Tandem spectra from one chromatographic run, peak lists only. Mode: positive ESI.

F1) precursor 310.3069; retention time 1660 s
[228.2292 999; 310.3060 978]

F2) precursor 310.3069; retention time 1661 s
[142.1388 26; 211.2145 22; 228.2099 999; 229.1323 33; 250.2080 47; 266.9550 21; 268.1108 21; 274.3254 23; 292.1910 132; 293.2812 33]

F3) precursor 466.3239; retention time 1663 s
[155.0085 40; 294.3122 999; 312.3224 435; 392.2878 122; 448.3132 188; 466.3230 202]

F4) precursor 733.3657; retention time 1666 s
[183.9966 999; 547.2153 135; 576.3015 837; 635.5027 166; 648.1174 153; 697.2330 125; 698.5294 129; 714.5624 208; 715.5265 213; 716.5173 209]

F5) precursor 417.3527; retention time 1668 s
[130.9693 95; 148.9908 205; 167.0409 999; 307.2500 75; 353.3332 75; 361.1418 108; 371.4200 113; 381.2842 378; 399.3149 942; 400.4192 101]

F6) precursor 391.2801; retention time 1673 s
[71.0802 54; 113.0653 255; 149.0004 748; 167.0217 183; 251.0703 61; 261.1945 176; 279.1179 999; 373.2526 112]

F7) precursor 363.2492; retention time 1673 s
[95.0843 30; 109.1004 29; 123.1153 26; 133.0850 22; 149.0214 999; 251.0435 93; 307.1062 64; 322.8498 36; 345.3093 29]

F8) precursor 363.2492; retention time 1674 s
[99.1193 162; 148.9505 286; 247.0320 999; 265.1162 129; 345.2866 54]

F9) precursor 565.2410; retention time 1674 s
[147.1149 200; 159.0784 180; 215.1400 277; 223.0488 701; 239.0435 200; 271.2020 376; 279.1107 321; 321.0246 197; 377.0868 351; 565.2398 999]

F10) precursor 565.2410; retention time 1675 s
[215.1396 51; 241.1529 56; 271.1812 139; 279.0764 107; 335.1593 267; 371.0883 88; 453.1646 109; 509.2121 999; 547.4493 80; 548.3283 68]

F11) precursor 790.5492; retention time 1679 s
[183.9471 166; 312.7325 188; 591.4773 176; 605.7115 999; 730.8713 310; 731.6456 431; 746.3457 172; 754.6172 186; 772.4791 411; 773.4529 337]

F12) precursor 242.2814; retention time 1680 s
[154.1457 120; 154.9666 154; 179.1279 155; 182.1585 389; 183.2308 118; 200.0491 232; 200.9747 107; 206.2452 186; 224.1703 566; 225.1498 999]

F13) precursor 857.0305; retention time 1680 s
[100.9544 32; 184.0708 999; 357.0737 31; 463.2122 43; 465.2303 46; 552.7755 32; 703.3174 34; 769.4607 332; 770.4670 309; 857.0310 213]

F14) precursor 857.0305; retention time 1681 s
[184.0541 200; 560.2662 86; 574.3079 90; 769.5688 999; 770.5507 557; 797.3910 552; 815.3494 93; 820.5865 89; 838.6514 319; 839.4948 190]

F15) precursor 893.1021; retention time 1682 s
[692.4250 571; 707.7219 809; 805.7383 999; 807.9895 712; 808.6516 465; 832.4943 629; 833.6230 899; 834.5389 443; 860.5399 391; 875.7030 959]

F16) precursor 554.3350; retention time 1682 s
[91.0532 211; 104.1057 75; 117.0684 377; 129.0684 87; 184.0708 952; 185.0744 292; 186.0753 137; 199.1300 819; 207.1138 90; 311.2903 999]

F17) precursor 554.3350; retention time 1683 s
[184.1138 309; 185.0556 101; 186.0616 77; 199.0996 206; 207.0187 999; 221.0967 260; 311.2679 633; 519.3159 432; 536.2985 280; 537.4512 310]

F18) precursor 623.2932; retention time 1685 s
[342.3635 156; 381.2676 271; 443.3205 206; 477.3100 305; 513.2811 116; 538.2241 302; 562.0995 123; 563.4274 249; 605.5516 999; 613.8893 264]

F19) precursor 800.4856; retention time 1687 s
[183.9939 890; 207.9632 441; 508.3599 290; 633.4844 522; 715.2327 548; 741.2612 837; 742.1006 436; 757.6353 524; 782.3315 999; 783.3822 495]

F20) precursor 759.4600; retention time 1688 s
[184.0173 153; 217.1102 86; 219.1589 163; 281.1089 48; 468.2482 258; 524.3071 999; 630.2609 676; 686.3468 182; 741.7437 57; 742.5397 126]

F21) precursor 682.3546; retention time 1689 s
[552.2879 79; 584.8295 101; 622.4755 60; 624.3340 93; 637.2521 999; 646.8729 60; 664.4212 463; 665.5373 621; 666.1534 63; 673.5530 162]

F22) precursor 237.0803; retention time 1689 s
[116.9666 804; 134.9769 104; 152.9872 28; 195.0334 999; 237.0806 65]

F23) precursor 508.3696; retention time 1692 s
[180.9830 175; 184.0408 121; 240.0416 307; 423.1936 114; 449.4534 218; 450.3078 141; 453.2427 142; 473.4892 114; 490.4419 999; 491.3435 645]

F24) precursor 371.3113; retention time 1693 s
[129.0058 155; 147.0328 207; 195.0185 102; 241.1743 265; 259.1707 999; 295.0179 71; 311.1642 59; 329.0168 458; 353.2647 570; 355.0485 857]

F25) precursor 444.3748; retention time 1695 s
[188.1642 33; 311.3074 999; 325.3036 145; 384.1879 47; 385.2157 93; 390.3358 30; 400.1928 24; 426.3505 106; 427.3681 75; 435.6612 47]

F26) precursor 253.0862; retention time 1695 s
[108.9253 744; 116.9666 560; 126.9354 143; 132.9613 236; 150.9537 188; 168.9818 999; 193.0000 150; 195.0334 489; 229.9204 839; 239.9159 251]

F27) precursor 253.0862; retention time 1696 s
[59.0511 250; 137.1802 68; 151.1947 53; 169.0434 64; 192.9292 330; 194.9830 999; 207.2413 70; 210.9623 592; 217.1142 165; 235.1267 920]

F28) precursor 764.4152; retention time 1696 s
[184.0708 39; 219.1713 92; 242.0755 27; 285.0810 60; 327.1636 17; 328.0859 128; 518.2556 18; 546.2495 352; 736.4192 74; 764.4147 999]

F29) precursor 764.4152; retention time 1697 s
[285.0529 79; 328.1150 153; 546.2997 999; 547.2947 168; 708.4159 27; 736.4956 255; 737.4875 84; 746.7195 34; 764.4200 602]

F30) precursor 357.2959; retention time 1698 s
[115.0374 285; 227.9222 159; 237.9181 38; 267.9642 353; 285.0059 35; 287.0029 155; 296.2906 48; 316.8538 999; 317.8572 46; 326.8489 265]

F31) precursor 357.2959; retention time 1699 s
[113.1095 111; 114.9893 383; 133.1240 150; 227.1286 134; 245.0411 999; 283.2614 108; 299.0373 61; 311.2458 111; 339.0688 572; 340.1327 119]

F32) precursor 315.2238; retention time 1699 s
[91.0532 64; 117.0684 314; 138.9913 19; 187.0718 22; 187.1092 254; 199.1082 23; 212.9039 23; 269.1870 37; 274.9650 84; 315.2231 999]

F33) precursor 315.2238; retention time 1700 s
[117.0746 999; 171.0897 168; 177.2017 228; 187.1035 707; 195.2357 160; 213.0955 147; 241.1837 452; 269.1875 354; 297.2067 860; 298.1946 175]

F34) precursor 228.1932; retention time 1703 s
[151.1681 21; 175.0876 325; 193.0987 799; 210.1316 153; 211.0907 999]

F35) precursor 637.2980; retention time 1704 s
[147.1151 14; 184.0710 33; 337.0193 50; 353.1837 21; 393.0818 139; 449.1432 51; 469.1115 39; 525.1729 264; 581.2353 707; 637.2974 999]

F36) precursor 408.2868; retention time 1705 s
[93.0687 247; 95.0844 679; 107.0842 398; 109.0998 630; 119.0146 254; 121.0997 577; 123.1153 455; 135.1151 424; 136.0409 999; 149.1304 594]

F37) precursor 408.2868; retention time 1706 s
[135.9576 999; 149.1402 235; 163.0554 216; 191.1899 212; 203.1604 197; 217.2086 319; 221.1587 166; 273.2154 838; 305.2757 405; 391.1909 420]

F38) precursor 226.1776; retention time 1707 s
[149.1322 20; 173.0847 287; 191.0717 274; 208.1241 999; 209.1352 437]

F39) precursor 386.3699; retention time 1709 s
[310.3061 54; 324.3222 103; 325.3254 999; 354.2957 184; 368.3127 27]

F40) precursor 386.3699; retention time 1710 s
[325.3741 999; 326.1665 65; 354.2927 250; 368.2935 272; 369.2849 39]

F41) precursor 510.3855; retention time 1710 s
[104.1058 999; 124.9983 34; 184.0708 191; 510.3844 430]

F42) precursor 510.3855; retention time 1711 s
[104.1015 708; 184.1044 193; 433.4301 130; 449.3668 328; 450.3273 226; 451.3550 228; 466.1238 166; 492.3893 999; 493.4132 701; 501.9319 124]

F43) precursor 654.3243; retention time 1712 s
[560.4885 20; 569.2809 32; 594.3824 33; 619.5016 22; 636.6585 176; 637.4236 999; 638.1535 25]

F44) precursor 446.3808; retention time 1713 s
[217.9454 216; 231.9255 120; 342.0314 121; 386.1793 274; 387.2928 247; 388.3044 178; 411.2308 232; 428.2051 593; 429.2455 845; 430.0466 999]

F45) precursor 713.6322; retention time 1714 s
[191.1195 53; 321.1015 83; 377.3038 66; 422.3725 37; 584.2190 72; 640.3419 178; 655.5963 48; 695.5139 168; 696.3500 999; 697.1216 58]

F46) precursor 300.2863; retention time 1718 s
[166.0947 56; 199.0888 77; 214.1866 42; 220.8566 47; 226.0017 39; 241.0517 46; 244.1400 55; 254.1857 65; 264.1712 52; 283.2289 999]

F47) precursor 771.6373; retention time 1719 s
[184.0446 463; 564.3318 315; 659.2954 170; 711.5845 511; 712.4755 999; 713.1616 195; 729.5819 192; 739.4851 167; 753.6620 169; 754.4786 200]

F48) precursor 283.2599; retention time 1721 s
[133.0138 117; 177.1415 102; 199.2038 101; 213.1942 106; 227.1758 163; 241.1175 110; 247.2189 197; 248.2927 170; 265.2720 999; 266.2358 307]

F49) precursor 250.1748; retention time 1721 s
[153.0679 60; 164.9184 32; 192.0247 33; 223.9739 95; 227.9223 72; 232.0728 28; 233.0335 35; 237.9170 17; 241.9843 292; 250.1745 999]

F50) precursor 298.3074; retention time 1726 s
[175.2184 104; 230.1294 166; 238.0771 185; 239.0838 218; 251.9568 207; 256.0991 317; 263.2851 619; 280.3497 999; 281.2295 990; 282.1158 280]

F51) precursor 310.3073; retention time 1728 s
[165.1306 98; 190.0688 104; 250.0194 150; 254.1465 94; 265.9257 219; 268.2142 92; 274.2761 116; 282.2337 112; 292.2141 999; 293.1846 488]

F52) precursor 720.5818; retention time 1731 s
[183.9868 999; 505.4611 30; 605.7126 74; 635.2722 46; 674.0468 62; 676.3824 42; 684.4346 35; 702.3911 198; 703.5510 106; 720.5710 125]

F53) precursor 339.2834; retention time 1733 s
[151.0510 15; 265.2723 30; 267.2061 13; 277.3287 14; 279.3493 20; 294.8814 14; 303.2867 57; 321.2231 202; 322.2764 39; 339.2854 999]

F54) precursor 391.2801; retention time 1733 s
[148.9849 740; 167.0413 165; 251.0128 50; 260.9628 206; 279.1277 999; 299.2407 25; 373.3513 138; 374.2099 26]

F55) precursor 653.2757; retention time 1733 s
[329.0928 97; 369.1778 116; 385.1548 43; 409.0580 73; 447.1635 35; 541.1500 395; 597.2118 999; 653.2733 689]

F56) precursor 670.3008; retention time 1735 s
[482.3903 21; 554.5873 25; 572.2872 40; 585.2858 39; 607.2795 21; 610.2897 27; 614.3882 125; 626.2885 27; 635.3502 21; 653.2195 999]

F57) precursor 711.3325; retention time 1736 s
[146.9799 36; 147.1142 33; 181.0236 249; 184.0699 58; 188.9638 61; 191.1400 33; 219.1711 147; 369.1776 999; 447.1635 354; 621.3060 64]

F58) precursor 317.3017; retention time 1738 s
[75.1005 259; 93.0463 999; 225.1912 97; 257.0855 30; 299.2437 771; 300.1500 45]

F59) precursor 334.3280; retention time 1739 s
[95.0838 150; 109.0998 189; 123.1153 210; 135.1165 72; 137.1307 102; 195.1121 78; 233.2225 83; 289.2814 76; 299.2676 145; 317.2803 999]

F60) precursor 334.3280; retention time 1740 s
[123.1297 84; 212.2428 101; 215.1443 78; 224.1695 85; 238.2452 81; 292.2677 106; 298.3321 85; 299.3351 364; 316.2890 283; 317.3169 999]

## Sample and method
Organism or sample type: Homo sapiens
Mass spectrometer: LTQ Orbitrap Velos
Preparation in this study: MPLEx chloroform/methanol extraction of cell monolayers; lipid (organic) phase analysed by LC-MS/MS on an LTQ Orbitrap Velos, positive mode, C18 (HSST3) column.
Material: cultured lung cells, lipid extract
Treatment: mock infection
Strain: Calu-3
Extract: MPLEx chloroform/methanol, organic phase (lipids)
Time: 48 h
Method: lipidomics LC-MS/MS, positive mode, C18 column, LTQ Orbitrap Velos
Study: Human Calu-3 cell lipidome response to H1N1
